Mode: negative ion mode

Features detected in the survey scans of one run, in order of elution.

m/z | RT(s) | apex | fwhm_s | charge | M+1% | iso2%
105.937 | 1122 | 8.4e0 | 3 | - | - | -
570.703 | 1122 | 6.1e0 | 4 | - | - | -
129.879 | 1122 | 6.2e0 | 7 | - | - | -
159.887 | 1123 | 7.4e0 | 5 | - | - | -
190.926 | 1123 | 2.3e1 | 3 | - | - | -
116.930 | 1123 | 9.1e0 | 6 | - | - | -
173.871 | 1124 | 2.3e1 | 4 | - | - | -
217.858 | 1124 | 1.6e1 | 5 | - | - | -
183.018 | 1124 | 1.3e1 | 6 | - | - | -
132.868 | 1124 | 6.1e0 | 4 | - | - | -
115.926 | 1124 | 5.2e0 | 3 | - | - | -
118.984 | 1125 | 6.1e0 | 4 | - | - | -
307.854 | 1126 | 1.5e1 | 3 | - | - | -
101.935 | 1126 | 9.1e0 | 3 | - | - | -
156.888 | 1126 | 8.1e0 | 7 | - | - | -
140.902 | 1126 | 7.1e0 | 5 | - | - | -
159.892 | 1127 | 1.2e1 | 5 | - | - | -
154.903 | 1127 | 5.1e0 | 4 | - | - | -
262.860 | 1128 | 1.5e1 | 9 | - | - | -
150.915 | 1128 | 1.1e1 | 7 | - | - | -
164.892 | 1128 | 8.1e0 | 4 | - | - | -
424.779 | 1130 | 5.1e0 | 4 | - | - | -
554.704 | 1130 | 5.1e0 | 4 | - | - | -
137.008 | 1131 | 5.2e1 | 15 | - | - | -
420.791 | 1131 | 6.1e0 | 5 | - | - | -
132.867 | 1132 | 7.1e0 | 3 | - | - | -
156.894 | 1133 | 9.1e0 | 4 | - | - | -
103.920 | 1133 | 1.3e1 | 7 | - | - | -
206.977 | 1134 | 1.4e1 | 5 | - | - | -
134.869 | 1135 | 8.1e0 | 7 | - | - | -
100.936 | 1135 | 5.1e0 | 3 | - | - | -
148.899 | 1135 | 5.1e0 | 3 | - | - | -
190.927 | 1136 | 2.0e1 | 6 | - | - | -
152.905 | 1137 | 1.2e1 | 4 | - | - | -
159.898 | 1137 | 9.1e0 | 4 | - | - | -
118.990 | 1137 | 6.1e0 | 8 | - | - | -
162.889 | 1138 | 1.2e1 | 5 | - | - | -
103.922 | 1139 | 1.3e1 | 14 | - | - | -
145.931 | 1139 | 9.7e0 | 12 | - | - | -
453.772 | 1139 | 6.1e0 | 5 | - | - | -
134.987 | 1140 | 9.1e0 | 5 | - | - | -
116.928 | 1140 | 1.5e1 | 5 | - | - | -
183.013 | 1141 | 1.7e1 | 8 | - | - | -
105.936 | 1141 | 5.1e0 | 4 | - | - | -
262.863 | 1141 | 1.3e1 | 6 | - | - | -
336.792 | 1141 | 7.2e0 | 4 | - | - | -
352.857 | 1142 | 9.4e0 | 4 | - | - | -
190.924 | 1142 | 1.7e1 | 3 | - | - | -
217.861 | 1142 | 1.4e1 | 7 | - | - | -
134.868 | 1143 | 9.1e0 | 6 | - | - | -
137.007 | 1143 | 5.0e1 | 9 | - | - | -
152.902 | 1143 | 1.1e1 | 5 | - | - | -
457.803 | 1144 | 6.1e0 | 4 | - | - | -
174.879 | 1145 | 1.5e1 | 9 | - | - | -
190.925 | 1147 | 2.3e1 | 6 | - | - | -
152.896 | 1147 | 1.3e1 | 8 | - | - | -
146.937 | 1148 | 2.5e1 | 10 | - | - | -
145.929 | 1148 | 1.3e1 | 3 | - | - | -
172.872 | 1148 | 6.1e0 | 3 | - | - | -
101.938 | 1148 | 5.4e0 | 7 | - | - | -
424.755 | 1149 | 5.1e0 | 5 | - | - | -
183.013 | 1150 | 1.4e1 | 5 | - | - | -
128.926 | 1151 | 5.1e0 | 4 | - | - | -
148.895 | 1151 | 5.1e0 | 5 | - | - | -
160.896 | 1152 | 1.1e1 | 8 | - | - | -
118.989 | 1152 | 7.1e0 | 4 | - | - | -
134.863 | 1153 | 6.1e0 | 3 | - | - | -
178.979 | 1154 | 6.1e0 | 4 | - | - | -
145.929 | 1156 | 1.8e1 | 3 | - | - | -
159.896 | 1156 | 8.1e0 | 7 | - | - | -
146.899 | 1156 | 5.1e0 | 5 | - | - | -
152.905 | 1157 | 1.5e1 | 4 | - | - | -
103.923 | 1157 | 1.0e1 | 11 | - | - | -
100.932 | 1157 | 6.6e0 | 5 | - | - | -
165.903 | 1157 | 6.1e0 | 3 | - | - | -
145.934 | 1158 | 1.6e1 | 6 | - | - | -
129.887 | 1158 | 8.8e0 | 4 | - | - | -
158.890 | 1158 | 7.1e0 | 3 | - | - | -
117.931 | 1158 | 5.1e0 | 4 | - | - | -
137.009 | 1159 | 5.4e1 | 17 | - | - | -
101.935 | 1159 | 5.4e0 | 4 | - | - | -
116.928 | 1160 | 1.8e1 | 8 | - | - | -
162.890 | 1161 | 1.3e1 | 4 | - | - | -
156.890 | 1163 | 8.1e0 | 6 | - | - | -
132.869 | 1163 | 7.8e0 | 3 | - | - | -
152.899 | 1163 | 7.1e0 | 6 | - | - | -
100.932 | 1163 | 6.6e0 | 3 | - | - | -
164.898 | 1164 | 7.1e0 | 5 | - | - | -
174.879 | 1165 | 8.9e0 | 4 | - | - | -
190.877 | 1165 | 7.1e0 | 3 | - | - | -
162.893 | 1166 | 1.2e1 | 6 | - | - | -
178.980 | 1166 | 5.7e0 | 2 | - | - | -
